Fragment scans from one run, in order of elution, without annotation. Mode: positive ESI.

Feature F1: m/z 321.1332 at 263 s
mz,intensity
321.1318,100
308.0389,12
195.0619,10
84.0538,9
79.9869,8
214.1552,7
168.0282,7
300.1791,7
265.0694,6
178.9748,6
307.0896,6
85.0632,5
148.8107,5
246.9952,5
283.0833,5
123.0558,5
209.1037,5
228.9772,5

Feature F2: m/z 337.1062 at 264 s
mz,intensity
337.1103,100
335.1862,18
169.0169,12
268.1011,11
334.9999,11
319.1192,11
318.1271,11
118.0645,10
254.0412,10
86.9856,9
188.0580,9
235.0482,9
93.0710,8
102.9716,8
182.1290,8
209.0983,8
212.0534,8
240.0695,8

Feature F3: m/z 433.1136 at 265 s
mz,intensity
433.1153,100
181.0479,27
371.1187,22
327.0882,15
387.1159,12
307.0851,12
369.1102,12
127.0425,10
119.0489,10
162.0228,9
317.1266,9
179.0542,9
397.1642,9
415.2428,9
190.1247,8
209.0528,8
246.0848,8
353.1034,8

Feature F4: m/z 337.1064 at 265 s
mz,intensity
337.1053,100
141.0555,18
212.1303,18
151.0094,16
116.0650,16
335.0207,16
188.0739,14
210.0992,14
160.9793,12
223.1559,12
290.0644,12
123.0826,12
135.0458,12
178.1281,12
145.0141,11
300.9947,11
335.0540,11
218.0813,10

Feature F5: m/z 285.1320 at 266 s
mz,intensity
285.1348,100
269.1187,17
283.1743,16
249.0918,11
121.0893,11
79.0536,10
205.1290,10
155.1091,9
240.0215,9
143.0386,9
204.0833,9
202.0925,8
239.1198,8
130.0486,8
199.1684,8
254.0499,8
256.0515,8
93.0460,7

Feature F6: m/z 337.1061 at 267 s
mz,intensity
337.1070,100
330.1364,12
290.1442,11
136.0791,9
122.0290,9
203.0342,9
110.0581,8
211.0981,8
126.0228,8
126.0474,8
329.1474,8
321.1018,7
128.0718,7
138.0246,7
165.0455,7
207.1971,7
229.0728,7
234.1127,7

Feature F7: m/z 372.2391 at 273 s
mz,intensity
372.2358,100
194.0774,40
231.0536,20
337.1559,18
222.0755,17
185.1170,17
370.1268,16
137.1026,16
274.2164,15
139.0408,14
230.0525,14
352.1358,13
110.0660,13
233.0960,13
296.1115,13
165.0526,12
353.1801,12
129.0579,12

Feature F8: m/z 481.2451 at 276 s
mz,intensity
305.2115,100
481.2433,42
287.2010,34
306.2188,14
269.1895,13
141.0168,13
215.1399,8
147.1149,7
479.2017,7
433.2116,6
97.0639,5
479.2788,5
127.0360,4
184.0741,4
213.1259,4
109.0653,4
365.1748,4
478.2409,4

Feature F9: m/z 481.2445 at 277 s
mz,intensity
305.2118,100
481.2437,68
306.2153,31
287.2022,26
269.1902,14
188.0702,11
288.2022,8
213.1221,8
185.0946,7
97.0622,6
203.0663,6
479.2342,6
109.0628,5
181.0478,5
463.8813,5
421.9882,5
462.1812,5
295.1986,4

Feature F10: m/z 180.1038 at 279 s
mz,intensity
180.1024,100
162.0915,51
112.0764,33
169.0596,13
142.0196,12
162.1290,10
111.0686,9
167.0523,8
164.0719,8
163.0864,7
134.0961,7
128.9829,7
152.0665,7
140.0328,6
177.0393,6
132.0716,6
143.9774,6
93.0512,5

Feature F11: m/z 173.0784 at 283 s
mz,intensity
173.0778,100
150.0132,27
131.9308,15
130.9438,11
146.0602,11
122.0123,8
131.1656,8
149.9368,7

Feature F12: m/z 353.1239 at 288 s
mz,intensity
227.0926,100
181.0503,49
127.0389,13
153.0566,10
227.0604,9
182.0527,6
353.1262,5
351.1091,5
228.0902,4
262.0783,4
177.0191,4
243.0760,4
351.2184,4
128.0409,3
335.2265,3
289.0610,3
294.1287,3
268.9957,3

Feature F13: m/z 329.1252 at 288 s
mz,intensity
329.1262,100
159.0946,24
283.0842,22
230.0911,14
287.1184,12
301.0853,11
214.1091,11
253.0607,10
165.0827,9
239.0397,9
219.0023,8
231.0489,8
95.0850,8
218.0966,8
205.0773,8
258.0796,8
296.1112,8
168.0788,7

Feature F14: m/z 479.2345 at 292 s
mz,intensity
303.1985,100
222.1124,59
194.1197,47
479.2290,40
304.2068,19
240.1235,18
138.0533,14
148.1130,12
285.1913,11
195.1119,10
223.1158,7
262.1040,7
110.0622,6
120.0783,6
194.1543,5
285.1619,5
476.3792,5
386.0916,5

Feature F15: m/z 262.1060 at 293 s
mz,intensity
262.1043,100
244.1017,18
189.0635,12
225.0931,12
84.9607,10
219.9940,10
196.0405,9
200.0882,8
128.9861,8
147.0629,8
149.0204,7
166.9837,7
204.9998,6
157.1044,6
167.0241,6
186.9332,6
223.0544,6
224.0459,6

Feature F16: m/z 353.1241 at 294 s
mz,intensity
227.0921,100
181.0500,59
127.0384,38
153.0562,34
154.0574,15
125.0613,15
194.1177,13
228.0914,10
139.0385,8
129.0531,7
97.1055,6
308.1565,6
172.0417,6
185.0845,6
351.1391,6
351.1676,6
241.1431,6
305.1304,6

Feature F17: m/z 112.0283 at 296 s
mz,intensity
112.0281,100
99.0178,25
88.0227,19
93.0215,18
97.0291,17
84.0116,13
88.0028,13
97.0082,11

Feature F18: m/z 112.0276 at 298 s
mz,intensity
112.0269,100
93.0229,34
99.0209,18
75.0100,16
97.9814,12
89.0041,10
98.0150,8
107.0123,8

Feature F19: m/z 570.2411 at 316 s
mz,intensity
570.2404,100
534.2325,11
526.5026,11
554.2907,11
553.2318,9
524.2364,8
550.1825,8
552.2509,7
536.2646,5
104.1001,5
506.2257,5
526.6796,5
562.2419,5
184.0728,5
181.9778,5
194.0870,5
127.0463,4
518.2500,4

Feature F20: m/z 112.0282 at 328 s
mz,intensity
112.0310,100
93.0205,52
84.0164,15
83.0470,10
94.8613,6

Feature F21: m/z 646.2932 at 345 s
mz,intensity
554.2474,100
555.2504,31
572.2576,12
556.2410,8
536.2293,8
500.2263,6
518.2286,6
308.0924,4
553.2453,4
501.2202,4
644.0016,3
646.2999,3
554.1316,2
557.2573,2
135.0823,2
537.2219,2
602.3651,2
555.1982,2

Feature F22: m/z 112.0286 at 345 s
mz,intensity
112.0291,100
90.0137,33
93.0204,29
107.0100,25
88.9834,13
100.0116,12
103.0207,9
75.0369,9

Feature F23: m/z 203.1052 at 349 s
mz,intensity
203.1090,100
112.0346,16
142.9338,11
141.0448,10
184.0764,10
175.0898,8
112.1034,7
181.1245,7
149.0125,6

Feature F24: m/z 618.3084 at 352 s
mz,intensity
308.0922,100
211.1316,96
311.2200,67
139.1117,43
618.3069,43
155.1050,42
540.0045,41
173.1173,40
413.9713,34
293.2164,32
179.0470,31
184.0762,30
331.9521,26
558.0149,25
245.9387,23
329.9561,21
295.2243,19
354.9373,18

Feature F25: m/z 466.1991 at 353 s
mz,intensity
466.1969,100
464.2844,16
285.1239,11
406.1747,8
126.0259,7
304.1272,7
339.2696,6
463.3917,6
407.1825,6
451.1723,5
228.1857,5
133.1008,5
298.1181,5
303.9685,5
378.1406,5
315.1428,5
411.2878,5
237.1043,5

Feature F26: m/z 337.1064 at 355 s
mz,intensity
337.1045,100
335.1790,17
248.0957,12
165.1085,11
138.0845,10
199.1646,9
222.1019,8
281.0751,8
177.0708,8
145.0974,8
301.2133,7
320.2488,7
264.9435,7
147.1240,6
201.0056,6
233.9082,6
201.0923,6
247.1251,6

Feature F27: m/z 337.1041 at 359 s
mz,intensity
337.1047,100
263.0059,22
335.0676,18
207.1344,11
188.0565,10
328.7067,10
210.1078,9
123.0630,9
163.0265,9
187.1482,9
187.1095,8
299.1973,8
164.0731,8
261.1025,8
335.1689,8
247.0565,7
274.1934,7
131.0021,7

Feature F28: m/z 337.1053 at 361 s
mz,intensity
337.1062,100
263.0090,20
317.2074,16
106.0674,13
293.0592,12
335.2243,11
198.1091,10
281.1671,9
316.1301,9
167.0196,9
186.9240,9
108.0486,8
119.0864,8
314.9617,8
202.0360,7
215.1759,7
268.0742,7
113.0517,7

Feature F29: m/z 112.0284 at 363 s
mz,intensity
112.0299,100
93.0208,34
99.0210,14
106.0151,8
100.0095,6
75.0091,6
109.0678,5

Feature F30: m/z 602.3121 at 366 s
mz,intensity
602.3121,100
473.2724,39
179.0507,36
308.0917,30
189.1143,15
233.0587,14
162.0220,13
245.0618,12
474.2603,11
142.0325,9
600.3080,8
125.0968,7
447.2441,6
129.1063,6
109.0997,6
215.0532,6
277.2148,6
171.1000,6

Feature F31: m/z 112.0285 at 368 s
mz,intensity
112.0284,100
93.0203,48
84.0146,21
97.0107,16
108.0271,12
81.0089,10
89.0032,10
88.0031,9
90.0148,9
96.0060,8
99.0189,8
93.0695,8
103.0235,7

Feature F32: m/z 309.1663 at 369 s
mz,intensity
263.1436,100
245.1339,43
272.1448,32
254.1350,17
236.1536,16
264.1442,14
213.1606,13
185.1017,12
197.0702,12
276.1300,11
155.0863,10
198.0904,10
196.0647,10
279.1445,10
190.0392,9
224.1060,9
266.1405,9
275.1950,9

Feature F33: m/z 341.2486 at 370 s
mz,intensity
341.2473,100
171.1187,15
199.1540,8
281.2253,7
183.1154,7
195.1372,5
247.1687,5
119.0878,5
231.1378,4
294.1995,4
157.1008,4
167.0941,4
133.1018,3
221.1542,3
254.2115,3
225.1669,3
167.1140,3
187.1441,3

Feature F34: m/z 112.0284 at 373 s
mz,intensity
93.0199,100
112.0252,49
99.0208,26
75.0113,15
106.0276,13

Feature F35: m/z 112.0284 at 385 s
mz,intensity
112.0280,100
93.0213,50
99.0211,29
84.0159,19
106.0150,19
97.0102,15
96.9905,13
110.0195,12
98.0094,11
82.9800,10

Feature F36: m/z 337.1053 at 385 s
mz,intensity
147.0885,100
167.0383,87
335.2320,82
188.0056,71
286.0593,71
97.0616,60
157.0512,60
294.1452,60
109.1010,58
199.1498,58
83.0870,56
216.1529,56
317.2208,56
134.9879,53
152.0578,53
157.1058,53
191.1781,53
263.0083,53

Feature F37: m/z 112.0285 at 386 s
mz,intensity
112.0285,100
90.0162,18
93.0178,17
99.0186,15
88.0210,10
106.0314,8
97.0220,7
103.0253,7

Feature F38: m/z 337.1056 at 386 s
mz,intensity
337.1039,100
236.9389,12
129.0594,11
227.0851,11
284.0092,10
277.1731,10
267.0239,9
283.1340,9
95.0847,9
281.0266,9
143.0848,8
187.1525,8
259.0236,8
258.1949,8
324.1612,8
197.1309,7
205.0046,7
141.0542,7

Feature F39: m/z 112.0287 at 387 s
mz,intensity
112.0283,100
93.0207,20
90.0134,7
88.9986,6
84.0165,6
100.0114,6

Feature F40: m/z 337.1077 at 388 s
mz,intensity
337.1064,100
315.2888,16
149.0114,16
251.0040,12
291.1654,10
299.1635,10
314.1386,10
163.0768,9
188.9232,9
290.1631,9
263.0039,8
269.1408,8
275.2076,8
135.0781,8
160.8142,8
207.1342,8
252.9727,8
291.1152,8

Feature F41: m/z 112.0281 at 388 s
mz,intensity
93.0203,100
112.0266,75
99.0217,38
84.0156,27
89.0043,19
88.0219,16
100.0122,15
97.0070,14
90.0122,8
106.0296,8
93.0547,7
92.9821,5
103.8775,4

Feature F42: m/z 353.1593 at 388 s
mz,intensity
353.1575,100
221.1057,8
139.0307,7
166.9995,7
230.0898,6
167.0258,6
290.0638,6
279.1453,6
262.0367,6
149.0150,5
151.1118,5
176.0001,5
186.9693,5
251.0804,5
289.1556,5
319.2211,5
333.1159,5
130.0499,4

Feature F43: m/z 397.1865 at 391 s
mz,intensity
397.1809,100
259.1682,18
137.1338,15
363.1984,15
222.0023,14
237.8445,14
333.0882,14
360.1688,13
262.9311,13
305.9928,13
156.0818,12
377.2159,12
217.0788,11
179.1091,11
272.1748,11
395.2986,10
200.9825,10
257.0541,10

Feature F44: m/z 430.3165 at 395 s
mz,intensity
430.3199,100
85.0252,9
223.2016,7
288.0967,6
353.2278,5
343.1346,5
363.9522,5
109.1000,5
304.0529,4
349.3068,4
383.0378,4
411.2915,4
246.0716,4
262.9114,4
401.0067,4
149.1313,4
183.0329,4
333.1630,4

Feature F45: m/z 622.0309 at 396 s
mz,intensity
622.0309,100
540.0038,11
393.9742,4
289.9441,4
413.9841,4
351.9659,3
287.9493,3
431.2780,3
232.9216,3
290.9424,3
331.9471,3
349.9660,3
558.0198,3
476.0043,3
246.0009,2
456.2489,2
391.9884,2
243.9408,2

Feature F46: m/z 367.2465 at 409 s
mz,intensity
367.2508,100
210.0901,13
354.1696,10
237.9808,7
220.9962,7
239.0390,6
346.0351,6
365.1413,6
147.1116,6
168.9823,6
242.1149,5
326.2406,5
334.0139,5
341.2056,5
177.0590,5
283.1065,5
146.0941,5
167.0361,5

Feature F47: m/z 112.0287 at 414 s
mz,intensity
112.0283,100
100.0111,22
84.0140,14
99.0136,13
93.0206,13
88.0072,11
98.0096,11
106.0170,8
97.0005,7
82.9790,5
81.0716,5
82.9686,4
86.9740,4

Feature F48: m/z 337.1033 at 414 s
mz,intensity
337.1015,100
289.1928,56
148.1125,44
335.1960,36
306.1718,19
85.1062,15
317.1932,15
181.1046,14
109.1044,13
314.1140,13
335.2309,13
201.0863,12
233.1275,11
265.1440,11
319.2545,11
263.0002,11
151.0742,10
197.0137,10

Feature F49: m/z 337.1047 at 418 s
mz,intensity
337.1081,100
335.2182,49
317.2213,12
297.0132,11
271.1388,9
305.1779,9
331.1453,8
195.0709,8
313.8937,8
315.0161,8
317.1672,8
261.1571,7
109.1036,7
167.0179,7
169.0276,7
204.1048,6
236.9904,6
335.1549,6

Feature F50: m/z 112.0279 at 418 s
mz,intensity
112.0280,100
93.0201,44
99.0212,32
97.0108,15
82.9797,9
98.0078,8
92.9870,8
100.0123,6
106.0287,6
88.0040,5
109.0193,5
107.0111,5

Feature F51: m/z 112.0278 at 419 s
mz,intensity
112.0279,100
93.0197,32
99.0215,19
97.0102,10
106.0168,10
90.0142,8
107.0137,7
84.0127,6
109.0202,5
75.0093,4
99.0009,4
78.9966,4
97.0287,3
103.0022,3

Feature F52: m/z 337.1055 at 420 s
mz,intensity
337.1024,100
335.2191,21
151.0103,21
158.1042,15
227.9300,13
184.8664,12
274.9420,12
253.9832,11
216.0368,10
186.0151,10
95.0815,9
243.0468,9
290.8775,9
296.9934,9
173.0648,8
251.1084,8
301.2215,8
245.9349,8

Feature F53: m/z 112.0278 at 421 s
mz,intensity
112.0281,100
88.0225,25
93.0223,23
97.0076,19
98.0059,17
106.0151,16
107.0136,16
109.0159,15
99.0176,14
84.0142,11
89.0029,10
97.0242,9
105.9595,8
110.0145,8
88.0020,8
103.0232,8
75.0071,4
82.9809,3

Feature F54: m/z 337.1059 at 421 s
mz,intensity
337.1052,100
335.2152,38
270.9965,12
231.9289,11
249.1531,11
163.1131,10
279.9172,9
299.1707,9
97.0904,9
131.0835,9
241.1938,9
169.0192,8
265.1480,8
225.1059,7
261.1777,7
269.1992,7
130.9988,7
107.0763,7

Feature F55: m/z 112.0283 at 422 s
mz,intensity
112.0275,100
93.0201,41
109.0178,19
88.0037,16
98.0081,15
97.0092,15
99.0193,12
100.0140,8
84.0127,7
108.9576,7
75.0080,6
107.9243,6
102.0257,6
90.0143,6
106.0132,6
89.9626,5
89.9475,5
108.0383,5

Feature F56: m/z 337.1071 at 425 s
mz,intensity
337.1036,100
335.2219,61
263.0042,16
201.1602,10
241.0243,10
256.2268,9
325.0917,9
139.0377,9
240.2384,9
76.0440,9
183.9657,8
89.0579,8
163.1109,8
290.1342,8
293.8918,8
335.1855,8
221.0026,7
302.9815,7

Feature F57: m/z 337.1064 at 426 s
mz,intensity
337.1064,100
335.2201,71
95.0853,20
131.0838,14
299.1922,14
83.0490,12
185.1312,12
107.0838,12
187.1465,12
281.9926,12
99.0828,11
145.1037,11
163.1096,11
179.1347,10
248.9105,10
260.1653,10
297.1179,10
304.2393,10

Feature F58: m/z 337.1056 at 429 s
mz,intensity
337.1070,100
263.0055,21
265.2529,15
285.9772,13
184.9517,13
256.9980,13
321.2091,13
321.2423,12
234.1512,12
292.0481,12
335.2310,12
93.0574,11
202.1328,11
245.1190,11
165.1264,11
133.0976,10
262.0497,10
273.0780,10

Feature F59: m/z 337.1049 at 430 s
mz,intensity
337.1042,100
335.2180,17
327.9795,7
133.1046,7
132.9689,7
161.1001,7
306.6695,7
231.1772,6
110.9766,6
151.0226,6
169.0870,6
109.1003,5
242.9548,5
263.0078,5
99.0790,5
295.1596,5
319.2906,5
323.9093,5

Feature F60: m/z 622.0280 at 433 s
mz,intensity
622.0292,100
540.0049,11
349.9659,5
289.9466,5
413.9741,5
247.9357,3
475.9988,3
244.9253,3
411.9743,3
331.9581,3
558.0200,3
290.9257,3
477.9796,3
619.4035,3
248.9219,2
494.0049,2
228.9831,2
620.4250,2

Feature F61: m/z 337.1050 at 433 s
mz,intensity
337.1060,100
335.2211,61
263.0073,17
298.1536,17
135.1127,16
264.1802,16
210.8522,13
335.1773,12
177.0246,11
133.0867,11
133.0983,10
284.1336,10
162.0979,10
264.9771,9
293.1482,9
188.9222,8
315.0760,8
95.0838,8

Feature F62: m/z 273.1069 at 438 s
mz,intensity
273.1089,100
206.0704,75
148.0391,55
169.0512,31
117.0215,29
119.0852,26
236.0867,23
215.0761,23
135.0787,21
149.0133,18
107.0872,16
207.0800,12
242.1422,11
190.0681,11
263.1329,10
97.0246,10
168.9648,10
178.0340,10

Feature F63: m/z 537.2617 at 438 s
mz,intensity
123.0561,100
119.0866,99
415.2130,55
416.2151,25
281.1389,19
135.0792,14
124.0568,9
120.0861,7
437.1935,6
229.1926,5
111.0459,5
136.0778,4
311.9744,4
85.0290,4
295.1129,4
385.3206,4
199.1137,3
147.0679,3

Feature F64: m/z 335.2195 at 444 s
mz,intensity
335.2211,100
131.0027,12
287.3029,11
277.2205,10
269.0557,10
118.0535,9
250.1236,9
316.2149,9
248.1684,8
212.8590,8
134.9823,8
219.0940,7
94.9559,7
107.9426,7
149.0138,7
235.9649,7
150.0640,6
279.0088,6

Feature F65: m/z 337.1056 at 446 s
mz,intensity
337.1052,100
335.2216,64
319.2908,11
243.0419,7
319.2243,7
296.8907,6
151.0728,6
161.1009,6
294.2100,6
300.9209,6
249.0211,5
192.0198,5
257.9636,5
310.1175,5
313.1842,5
184.9903,5
266.9851,5
326.1118,5

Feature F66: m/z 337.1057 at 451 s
mz,intensity
335.2196,100
337.1050,46
335.1525,8
274.1006,7
239.9777,6
239.0741,6
282.1742,6
194.9762,5
79.0549,5
213.1318,5
253.9955,5
299.0152,5
303.2303,5
205.0541,5
249.1266,5
131.9767,5
209.1241,5
250.9712,4

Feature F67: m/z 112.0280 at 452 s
mz,intensity
112.0281,100
93.0198,29
99.0215,20
106.0133,18
84.0178,15
97.0113,14
100.0141,13
107.0114,11
89.0017,11
98.0087,10
88.0209,8
84.0608,8
87.9976,7
99.0069,7
78.9987,6
101.0075,6
110.0150,5
92.8922,5

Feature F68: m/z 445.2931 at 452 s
mz,intensity
445.2917,100
369.1947,14
380.0184,13
370.2021,10
199.0666,9
329.8967,9
316.1107,8
389.7898,8
401.2748,8
327.9365,8
387.2082,8
443.2908,8
268.8930,7
356.9126,7
176.9328,7
245.0490,6
392.1124,6
286.9447,6

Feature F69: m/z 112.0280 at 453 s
mz,intensity
112.0281,100
93.0208,24
97.0098,18
98.0080,17
106.0139,12
99.0138,10
90.0156,10
84.0143,9
89.0038,6
100.0118,6
88.0013,6
107.0128,5
75.0093,4
90.0001,4
79.9963,4
88.0222,4
97.0288,4
102.0259,3

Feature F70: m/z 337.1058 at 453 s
mz,intensity
337.1049,100
335.2201,33
335.1845,15
107.0883,10
186.8119,9
247.0931,9
205.9149,8
328.1635,8
256.9251,7
134.1162,7
212.9486,7
247.0505,7
217.1282,7
278.9298,7
251.0086,7
265.0365,7
203.0343,6
283.0023,6

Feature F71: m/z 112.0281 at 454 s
mz,intensity
112.0268,100
93.0197,43
97.0098,23
84.0145,19
106.0164,16
102.0264,14
99.0214,12
100.0126,12
89.0011,10
97.0320,8
99.0020,8
110.0180,8
98.0078,8
107.0137,7
101.0099,7
79.0005,7
109.0093,7
109.0205,7

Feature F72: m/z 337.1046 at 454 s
mz,intensity
337.1040,100
335.2211,26
81.0505,6
271.1237,6
149.0195,5
169.0028,5
217.0717,5
285.1659,5
173.1324,5
230.0147,5
288.0449,5
170.0440,4
183.1227,4
261.1737,4
107.0871,4
169.0172,4
170.9872,4
181.1023,4

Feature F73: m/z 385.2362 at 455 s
mz,intensity
385.2366,100
383.2729,11
276.8966,7
196.0576,6
248.1045,6
261.0231,6
365.2197,6
272.1187,5
164.9252,5
224.0697,5
337.1273,5
286.1773,5
341.1243,5
341.9643,5
175.0278,5
232.9458,5
107.0829,5
134.0351,4

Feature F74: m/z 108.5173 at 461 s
mz,intensity
87.0043,100
96.0094,56
97.0104,56
105.0130,47
86.0059,39
91.9045,39
93.0191,34

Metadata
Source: Mus musculus
Acquired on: Bruker impact HD (Q-TOF)
Preparation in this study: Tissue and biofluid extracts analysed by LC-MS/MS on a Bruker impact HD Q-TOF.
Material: maternal liver
Treatment: poly(I:C) (maternal immune stimulation)
Time: embryonic day 17.5
Title: Maternal and fetal metabolites during MIA (mouse) E17.5
Keywords: Microbiome, pregnancy, fetomaternal
